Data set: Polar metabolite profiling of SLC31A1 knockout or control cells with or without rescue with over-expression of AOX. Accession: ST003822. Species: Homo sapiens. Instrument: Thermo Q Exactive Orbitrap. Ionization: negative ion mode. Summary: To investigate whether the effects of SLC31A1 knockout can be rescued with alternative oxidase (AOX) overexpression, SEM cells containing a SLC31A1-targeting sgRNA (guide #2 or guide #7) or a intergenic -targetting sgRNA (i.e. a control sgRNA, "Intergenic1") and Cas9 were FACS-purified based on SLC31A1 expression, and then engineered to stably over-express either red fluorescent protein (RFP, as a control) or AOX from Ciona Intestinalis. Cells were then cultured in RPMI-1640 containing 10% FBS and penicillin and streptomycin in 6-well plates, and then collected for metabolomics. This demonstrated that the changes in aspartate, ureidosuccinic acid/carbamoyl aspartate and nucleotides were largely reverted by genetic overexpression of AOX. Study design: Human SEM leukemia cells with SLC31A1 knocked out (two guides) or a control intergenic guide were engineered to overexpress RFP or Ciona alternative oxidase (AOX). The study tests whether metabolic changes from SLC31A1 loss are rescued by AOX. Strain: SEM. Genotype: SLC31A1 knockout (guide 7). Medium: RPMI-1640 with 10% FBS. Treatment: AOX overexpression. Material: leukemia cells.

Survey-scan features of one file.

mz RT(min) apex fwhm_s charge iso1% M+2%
425.040 11.31 2.8e6 11 1 14 -
279.037 11.31 1.7e6 11 1 12 3
165.041 11.38 3.3e7 17 1 6 -
209.031 11.38 1.8e7 17 1 7 -
307.013 11.38 6.7e6 10 1 7 3
220.941 11.38 5.7e6 12 1 5 -
427.056 11.38 2.8e6 12 1 13 4
138.020 11.41 2.7e6 12 - - -
89.992 11.41 1.8e6 15 - - -
148.955 11.41 1.7e6 15 - - -
88.988 11.44 7.5e7 9 - - -
88.988 11.51 6.5e7 8 - - -
394.968 11.53 3.2e7 3 1 17 10
257.983 11.53 5.9e6 3 - - -
306.987 11.53 4.1e6 3 1 14 -
145.015 11.61 2.0e6 183 - - -
394.967 11.63 1.1e7 3 1 17 9
88.988 11.67 2.6e7 12 - - -
154.015 11.69 2.1e6 18 1 6 -
213.982 11.72 1.9e6 21 - - -
442.019 11.77 3.4e6 15 - - -
106.996 11.87 8.0e6 14 - - -
122.991 11.87 2.0e6 11 1 8 -
108.004 11.87 1.9e6 15 - - -
197.987 11.90 2.2e8 17 1 7 5
153.997 11.90 1.3e8 17 1 7 5
123.999 11.90 1.9e7 14 1 6 5
191.021 11.90 1.2e7 14 1 7 -
152.990 11.90 5.0e6 17 - - -
138.020 11.90 2.8e6 26 - - -
94.981 11.92 4.4e6 31 - - -
394.967 12.00 2.3e7 3 1 16 8
135.030 12.00 6.2e6 5 1 5 -
257.982 12.00 3.8e6 5 - - -
306.987 12.00 3.7e6 3 1 13 -
169.992 12.00 1.9e6 86 1 6 -
138.020 12.05 2.7e6 206 - - -
94.981 12.12 4.6e6 14 - - -
381.050 12.15 4.0e6 14 1 12 -
129.020 12.15 2.8e6 57 - - -
319.032 12.20 1.8e6 14 1 12 4
94.981 12.38 4.3e6 15 - - -
116.983 12.51 4.0e6 20 - - -
337.042 12.53 5.3e6 13 1 11 -
347.026 12.71 1.0e7 17 1 13 3
189.004 12.74 4.2e6 15 1 7 2
337.042 13.00 3.9e6 15 1 12 2
127.004 13.07 4.3e6 23 - - -
302.052 13.35 2.6e6 11 1 13 2
320.063 13.36 5.4e6 11 1 11 2
347.027 13.69 3.1e6 19 1 14 -
94.981 14.05 3.7e6 22 - - -
173.105 14.08 2.5e6 25 - - -
94.981 14.39 3.6e6 12 - - -
410.961 14.67 7.7e6 20 1 16 8
94.981 14.93 3.5e6 42 - - -
94.981 15.97 3.3e6 17 - - -
94.981 16.20 3.2e6 9 - - -
94.981 16.54 3.3e6 17 - - -
80.012 17.65 2.0e6 10 - - -
94.981 17.70 4.0e6 31 - - -
145.984 17.82 3.1e6 18 - - -
270.943 17.85 3.0e6 29 1 7 -
203.987 17.85 2.4e6 31 - - -
359.892 17.85 1.9e6 27 - - -
546.825 17.89 8.0e6 22 1 7 5
559.816 17.89 2.7e6 22 1 14 -
162.960 17.89 8.5e7 32 - - -
400.869 17.89 5.2e7 25 1 5 -
334.897 17.89 4.9e7 26 - - -
268.925 17.89 2.4e7 27 - - -
440.861 17.89 2.2e7 25 1 5 -
612.800 17.89 1.4e7 22 - - -
506.833 17.89 1.4e7 25 1 7 -
824.730 17.89 8.6e6 22 - - -
718.765 17.89 6.2e6 22 - - -
665.781 17.89 3.7e6 20 1 12 -
685.780 17.89 3.1e6 22 1 13 -
738.761 17.89 2.9e6 20 1 11 -
310.935 17.89 2.4e6 28 - - -
652.792 17.89 2.3e6 22 - - -
791.745 17.89 2.0e6 20 - - -
579.812 17.89 1.7e6 15 - - -
228.932 17.92 7.3e7 29 1 2 -
294.904 17.92 4.3e7 27 - - -
188.940 17.92 3.2e7 34 - - -
347.886 17.92 1.8e7 22 1 5 -
367.883 17.92 1.6e7 22 - - -
930.695 17.92 4.2e6 22 - - -
269.959 17.92 3.0e6 29 - - -
80.012 17.92 2.8e6 13 - - -
309.951 17.92 1.9e6 26 1 7 -
632.796 17.94 3.4e6 20 - - -
293.920 17.94 2.1e6 27 - - -
314.900 17.97 2.3e6 22 - - -
368.385 17.97 1.8e6 19 - - -
376.907 17.99 2.3e6 25 - - -
122.968 17.99 3.4e7 35 - - -
94.981 17.99 4.2e6 18 - - -
145.984 17.99 3.2e6 19 1 4 -
